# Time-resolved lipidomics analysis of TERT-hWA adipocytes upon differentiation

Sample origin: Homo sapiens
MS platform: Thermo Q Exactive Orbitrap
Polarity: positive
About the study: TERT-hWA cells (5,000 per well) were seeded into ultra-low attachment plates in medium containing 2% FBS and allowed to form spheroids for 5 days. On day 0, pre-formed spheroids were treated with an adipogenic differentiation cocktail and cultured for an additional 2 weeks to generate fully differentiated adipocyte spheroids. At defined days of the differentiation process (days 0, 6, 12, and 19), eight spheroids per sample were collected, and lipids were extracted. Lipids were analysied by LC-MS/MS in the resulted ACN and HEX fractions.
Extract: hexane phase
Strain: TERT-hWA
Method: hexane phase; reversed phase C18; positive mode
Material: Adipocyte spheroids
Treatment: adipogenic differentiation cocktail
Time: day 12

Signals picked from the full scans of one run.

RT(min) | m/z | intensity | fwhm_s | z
4.75 | 688.5209 | 2.2e4 | 40 | -
4.80 | 328.2485 | 2.5e4 | 19 | -
4.80 | 832.6363 | 2.4e4 | 29 | -
4.84 | 472.3792 | 1.9e5 | 11 | -
4.84 | 928.5060 | 3.6e4 | 40 | -
4.84 | 477.2990 | 3.1e4 | 11 | -
4.84 | 408.9194 | 2.4e4 | 27 | -
4.89 | 930.4266 | 4.2e5 | 8 | -
4.89 | 885.3678 | 1.8e5 | 8 | -
4.89 | 326.3055 | 3.2e4 | 67 | -
4.89 | 788.6097 | 3.1e4 | 61 | -
4.89 | 388.2547 | 3.0e4 | 137 | -
4.89 | 876.6630 | 2.5e4 | 21 | -
4.89 | 304.2122 | 2.4e4 | 40 | -
4.93 | 356.2796 | 1.4e5 | 56 | -
4.93 | 363.2528 | 1.4e5 | 53 | 1
4.93 | 466.4110 | 4.2e4 | 121 | -
4.93 | 386.3268 | 3.8e4 | 27 | -
4.93 | 955.4973 | 3.5e4 | 32 | -
4.93 | 934.5665 | 3.0e4 | 21 | -
4.93 | 672.5267 | 2.8e4 | 16 | -
4.93 | 318.1662 | 2.7e4 | 59 | -
4.97 | 384.3476 | 1.3e5 | 110 | -
4.97 | 519.3716 | 6.7e4 | 13 | -
4.97 | 906.5734 | 3.5e4 | 35 | -
4.97 | 276.2172 | 2.8e4 | 67 | -
5.02 | 431.3845 | 1.1e5 | 11 | -
5.02 | 700.5574 | 4.1e4 | 19 | -
5.02 | 384.3838 | 3.7e4 | 116 | -
5.02 | 911.5282 | 2.8e4 | 32 | -
5.02 | 346.0096 | 2.2e4 | 35 | -
5.07 | 377.2690 | 1.6e5 | 13 | -
5.07 | 406.3295 | 1.2e5 | 94 | 1
5.07 | 399.2512 | 8.8e4 | 24 | -
5.07 | 406.3523 | 5.0e4 | 49 | -
5.07 | 703.5085 | 4.7e4 | 45 | 2
5.07 | 278.2692 | 2.5e4 | 70 | -
5.11 | 656.5316 | 3.4e4 | 21 | -
5.11 | 744.5835 | 3.4e4 | 64 | -
5.11 | 343.2844 | 3.0e4 | 13 | -
5.11 | 284.2223 | 2.9e4 | 72 | -
5.15 | 411.2899 | 2.7e5 | 11 | -
5.15 | 421.2741 | 1.5e5 | 8 | -
5.15 | 451.2822 | 1.3e5 | 11 | -
5.15 | 474.3586 | 8.1e4 | 11 | -
5.15 | 927.5028 | 6.1e4 | 51 | -
5.15 | 681.4955 | 5.5e4 | 27 | 2
5.15 | 365.2665 | 5.0e4 | 35 | -
5.15 | 331.2029 | 3.1e4 | 123 | -
5.15 | 399.2664 | 3.1e4 | 30 | -
5.15 | 422.3045 | 2.6e4 | 24 | -
5.20 | 317.3052 | 3.3e5 | 22 | 1
5.20 | 362.3631 | 2.2e5 | 24 | 1
5.20 | 339.2875 | 9.4e4 | 19 | -
5.20 | 637.4692 | 7.4e4 | 57 | 2
5.20 | 659.4821 | 6.9e4 | 30 | 2
5.20 | 612.5049 | 5.8e4 | 16 | -
5.20 | 444.3235 | 4.5e4 | 51 | -
5.20 | 340.3941 | 4.2e4 | 94 | -
5.20 | 403.3618 | 3.1e4 | 32 | -
5.20 | 274.1649 | 2.7e4 | 30 | -
5.20 | 283.1754 | 2.6e4 | 30 | -
5.24 | 628.1953 | 4.2e5 | 16 | 1
5.24 | 572.4319 | 2.6e5 | 11 | -
5.24 | 527.3740 | 2.4e5 | 11 | -
5.24 | 656.2267 | 1.2e5 | 16 | 1
5.24 | 271.0330 | 6.3e4 | 177 | -
5.24 | 357.3001 | 6.0e4 | 16 | -
5.24 | 362.3266 | 4.6e4 | 94 | -
5.24 | 379.2822 | 4.0e4 | 65 | -
5.24 | 332.2068 | 3.0e4 | 49 | -
5.24 | 375.0666 | 2.7e4 | 83 | -
5.24 | 275.2374 | 2.6e4 | 14 | -
5.29 | 615.4556 | 7.9e4 | 38 | -
5.29 | 568.4787 | 6.1e4 | 25 | -
5.29 | 571.9312 | 5.3e4 | 46 | -
5.29 | 444.4048 | 3.4e4 | 43 | -
5.34 | 593.4424 | 8.8e4 | 54 | 2
5.34 | 684.8037 | 3.6e4 | 67 | -
5.34 | 256.8506 | 3.1e4 | 30 | -
5.34 | 674.7746 | 2.4e4 | 22 | -
5.38 | 606.4159 | 4.1e5 | 11 | -
5.38 | 611.3711 | 3.2e5 | 11 | -
5.38 | 399.2896 | 3.1e5 | 11 | -
5.38 | 444.3476 | 2.7e5 | 11 | -
5.38 | 310.3106 | 2.1e5 | 11 | -
5.38 | 334.2226 | 3.2e4 | 83 | -
5.38 | 261.1100 | 3.1e4 | 94 | -
5.38 | 340.9307 | 3.1e4 | 24 | -
5.38 | 286.2743 | 2.8e4 | 22 | -
5.38 | 285.3347 | 2.5e4 | 27 | -
5.43 | 413.3038 | 1.1e5 | 19 | -
5.43 | 328.3211 | 1.0e5 | 46 | -
5.43 | 571.4289 | 9.2e4 | 16 | -
5.43 | 654.4939 | 5.7e4 | 16 | -
5.43 | 659.4499 | 5.5e4 | 27 | -
5.43 | 353.3418 | 3.8e4 | 52 | -
5.47 | 549.4166 | 1.0e5 | 27 | -
5.47 | 309.2041 | 4.6e4 | 49 | -
5.52 | 507.3673 | 9.0e4 | 27 | -
5.52 | 375.3471 | 7.5e4 | 19 | -
5.52 | 502.4106 | 7.1e4 | 22 | -
5.52 | 530.4427 | 4.5e4 | 14 | -
5.52 | 505.3902 | 4.3e4 | 49 | -
5.52 | 350.8221 | 3.9e4 | 336 | -
5.52 | 295.2268 | 3.8e4 | 161 | -
5.52 | 420.4049 | 3.8e4 | 14 | -
5.52 | 462.1468 | 3.8e4 | 78 | -
5.52 | 281.1654 | 3.1e4 | 24 | -
5.52 | 276.2171 | 2.8e4 | 16 | -
5.52 | 310.9130 | 2.6e4 | 38 | -
5.56 | 450.3581 | 3.4e5 | 30 | 1
5.56 | 798.5885 | 2.3e5 | 11 | -
5.56 | 473.3232 | 1.8e5 | 14 | -
5.56 | 871.5618 | 1.6e5 | 14 | 1
5.56 | 261.1487 | 1.5e5 | 14 | -
5.56 | 478.3533 | 1.2e5 | 16 | -
5.56 | 481.2551 | 1.1e5 | 16 | -
5.56 | 368.8831 | 1.1e5 | 602 | -
5.56 | 552.3535 | 1.1e5 | 22 | -
5.56 | 527.4032 | 9.3e4 | 27 | -
5.56 | 480.4261 | 8.3e4 | 16 | -
5.56 | 393.3768 | 7.6e4 | 30 | -
5.56 | 360.8508 | 4.5e4 | 325 | -
5.56 | 299.2583 | 4.3e4 | 110 | -
5.56 | 322.2951 | 4.1e4 | 24 | -
5.56 | 508.8575 | 4.0e4 | 373 | -
5.56 | 482.8559 | 3.8e4 | 226 | -
5.56 | 441.7881 | 3.7e4 | 97 | -
5.56 | 464.3940 | 3.3e4 | 30 | -
5.56 | 251.1279 | 3.2e4 | 97 | -
5.56 | 305.2520 | 3.0e4 | 22 | -
5.56 | 818.7801 | 2.6e4 | 16 | -
5.61 | 436.3178 | 2.3e5 | 14 | -
5.61 | 563.3700 | 1.2e5 | 51 | -
5.61 | 331.2255 | 6.4e4 | 19 | -
5.61 | 331.2031 | 4.2e4 | 11 | -
5.61 | 449.3384 | 3.7e4 | 11 | -
5.61 | 491.3743 | 3.0e4 | 22 | -
5.61 | 330.2639 | 2.4e4 | 43 | -
5.65 | 591.4009 | 2.1e5 | 59 | 1
5.70 | 436.3999 | 1.2e5 | 19 | -
5.70 | 420.3687 | 8.8e4 | 68 | -
5.70 | 468.8156 | 7.7e4 | 357 | -
5.70 | 304.3002 | 4.7e4 | 432 | -
5.70 | 295.2117 | 4.5e4 | 89 | -
5.70 | 412.4154 | 4.1e4 | 105 | -
5.70 | 740.7651 | 3.2e4 | 76 | -
5.74 | 472.4363 | 4.0e5 | 11 | -
5.74 | 444.4047 | 3.6e5 | 11 | -
5.74 | 545.3396 | 3.5e5 | 54 | 1
5.74 | 562.3662 | 3.3e5 | 51 | -
5.74 | 458.4206 | 2.8e5 | 11 | -
5.74 | 358.2508 | 2.7e5 | 478 | -
5.74 | 430.3895 | 2.2e5 | 11 | -
5.74 | 301.2373 | 1.4e5 | 11 | -
5.74 | 400.8279 | 8.1e4 | 599 | -
5.74 | 426.8421 | 7.2e4 | 424 | -
5.74 | 372.3440 | 6.5e4 | 11 | -
5.74 | 348.8254 | 5.7e4 | 277 | -
5.74 | 416.8129 | 5.1e4 | 328 | -
5.74 | 418.8100 | 5.1e4 | 81 | -
5.74 | 547.4099 | 4.8e4 | 54 | -
5.74 | 492.8847 | 4.5e4 | 153 | -
5.74 | 292.8636 | 4.4e4 | 505 | -
5.74 | 370.3684 | 4.3e4 | 16 | -
5.74 | 251.1640 | 4.0e4 | 107 | -
5.74 | 541.4509 | 3.3e4 | 40 | -
5.74 | 702.5359 | 3.1e4 | 24 | -
5.79 | 298.3107 | 6.5e4 | 70 | -
5.79 | 480.1760 | 4.4e4 | 51 | -
5.79 | 253.2161 | 3.7e4 | 67 | -
5.79 | 646.4595 | 3.3e4 | 16 | -
5.83 | 567.3215 | 1.4e5 | 59 | 1
5.83 | 405.3004 | 1.1e5 | 38 | 1
5.83 | 401.3414 | 9.2e4 | 8 | -
5.83 | 1111.6901 | 3.4e4 | 11 | -
5.88 | 290.8668 | 1.2e5 | 534 | -
5.88 | 1103.6225 | 5.4e4 | 11 | -
5.88 | 330.3006 | 3.7e4 | 292 | -
5.92 | 368.2351 | 3.6e5 | 8 | -
5.92 | 538.1453 | 1.8e5 | 38 | 1
5.92 | 478.1785 | 1.7e5 | 54 | 1
5.92 | 371.1012 | 3.8e4 | 62 | -
5.92 | 338.7966 | 2.8e4 | 30 | -
5.97 | 427.2825 | 7.5e4 | 27 | -
5.97 | 504.3218 | 3.6e4 | 38 | -
5.97 | 331.3208 | 3.3e4 | 24 | -
5.97 | 330.2639 | 2.6e4 | 40 | -
6.01 | 518.3763 | 1.0e5 | 43 | -
6.01 | 955.5702 | 6.6e4 | 16 | -
6.01 | 478.4103 | 6.1e4 | 51 | -
6.01 | 332.8401 | 4.8e4 | 531 | -
6.01 | 373.1397 | 4.5e4 | 389 | -
6.01 | 583.2953 | 4.1e4 | 57 | -
6.01 | 504.3994 | 3.2e4 | 21 | -
6.01 | 392.7956 | 3.1e4 | 43 | -
6.06 | 338.3419 | 4.1e5 | 14 | 1
6.06 | 490.3452 | 1.3e5 | 48 | 1
6.06 | 575.3928 | 6.6e4 | 22 | -
